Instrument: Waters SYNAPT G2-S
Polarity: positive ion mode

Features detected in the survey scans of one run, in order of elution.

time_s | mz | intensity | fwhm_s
10 | 118.087 | 8.7e2 | 10
24 | 118.087 | 8.3e2 | 10
59 | 118.087 | 9.8e2 | 7
83 | 202.180 | 1.2e3 | 3
83 | 163.040 | 6.5e2 | 4
121 | 118.087 | 8.3e2 | 4
137 | 118.087 | 6.9e2 | 2
143 | 118.087 | 9.4e2 | 12
158 | 149.024 | 6.0e2 | 4
165 | 118.088 | 8.2e2 | 1
196 | 118.087 | 8.4e2 | 19
213 | 118.087 | 9.3e2 | 14
223 | 118.087 | 8.0e2 | 7
227 | 149.023 | 6.0e2 | 3
237 | 118.087 | 9.2e2 | 12
287 | 118.087 | 8.7e2 | 8
310 | 149.024 | 6.8e2 | 7
321 | 118.087 | 8.2e2 | 11
339 | 118.087 | 8.3e2 | 5
344 | 118.087 | 7.1e2 | 4
358 | 118.087 | 9.2e2 | 17
365 | 118.087 | 8.0e2 | 15
384 | 118.087 | 8.9e2 | 10
405 | 118.087 | 6.3e2 | 1
414 | 118.087 | 1.0e3 | 5
432 | 118.087 | 1.0e3 | 8
442 | 118.087 | 8.8e2 | 14
477 | 118.087 | 1.0e3 | 18
492 | 118.087 | 9.1e2 | 8
501 | 163.040 | 6.2e2 | 3
517 | 118.087 | 1.1e3 | 10
523 | 163.039 | 7.0e2 | 3
544 | 84.960 | 6.2e2 | 9
544 | 217.104 | 6.6e2 | 7
553 | 316.211 | 1.0e3 | 6
555 | 316.214 | 9.2e2 | 2
568 | 163.039 | 8.0e2 | 4
569 | 149.024 | 6.3e2 | 3
571 | 335.166 | 8.0e2 | 2
584 | 313.185 | 1.3e3 | 12
585 | 283.174 | 7.4e2 | 2
588 | 279.093 | 6.1e2 | 3
595 | 358.214 | 9.3e2 | 3
598 | 395.170 | 6.3e2 | 1
602 | 358.220 | 6.4e2 | 2
603 | 358.211 | 6.1e2 | 2
604 | 118.087 | 1.2e3 | 30
611 | 133.086 | 6.8e2 | 3
614 | 439.193 | 7.4e2 | 5
615 | 163.039 | 9.3e2 | 9
621 | 423.224 | 6.5e2 | 3
623 | 416.227 | 7.6e2 | 3
628 | 388.252 | 9.4e2 | 5
628 | 84.960 | 8.0e2 | 9
629 | 483.219 | 5.9e2 | 5
630 | 446.262 | 8.1e2 | 2
632 | 118.087 | 8.9e2 | 10
635 | 462.294 | 7.1e2 | 1
639 | 97.969 | 5.9e2 | 5
640 | 490.294 | 1.1e3 | 4
640 | 511.271 | 1.1e3 | 3
640 | 300.198 | 6.7e2 | 2
642 | 215.126 | 8.2e2 | 6
642 | 490.289 | 8.9e2 | 5
642 | 511.272 | 7.6e2 | 4
643 | 490.297 | 6.8e2 | 1
645 | 149.023 | 6.9e2 | 10
645 | 163.041 | 6.2e2 | 2
646 | 334.222 | 7.9e2 | 7
647 | 309.215 | 6.5e2 | 3
651 | 555.295 | 7.8e2 | 5
651 | 217.107 | 9.0e2 | 7
652 | 173.081 | 6.9e2 | 5
653 | 459.278 | 9.3e2 | 5
653 | 628.344 | 6.1e2 | 2
655 | 725.374 | 6.4e2 | 4
655 | 118.087 | 9.0e2 | 3
656 | 724.396 | 7.2e2 | 2
656 | 731.386 | 6.4e2 | 7
656 | 720.388 | 6.3e2 | 3
657 | 773.922 | 7.1e2 | 3
657 | 788.393 | 6.2e2 | 2
658 | 773.420 | 7.5e2 | 4
658 | 844.453 | 6.0e2 | 3
658 | 767.422 | 6.9e2 | 4
658 | 747.391 | 6.4e2 | 2
659 | 747.378 | 6.5e2 | 2
659 | 773.910 | 6.5e2 | 2
659 | 595.371 | 9.0e2 | 5
659 | 118.087 | 8.4e2 | 10
659 | 733.387 | 7.6e2 | 2
659 | 890.975 | 6.3e2 | 1
659 | 631.342 | 6.3e2 | 4
659 | 609.655 | 6.0e2 | 3
659 | 717.375 | 6.2e2 | 2
659 | 550.342 | 6.1e2 | 5
659 | 646.673 | 6.0e2 | 2
660 | 779.913 | 8.1e2 | 8
660 | 787.899 | 6.9e2 | 5
660 | 796.420 | 6.7e2 | 6
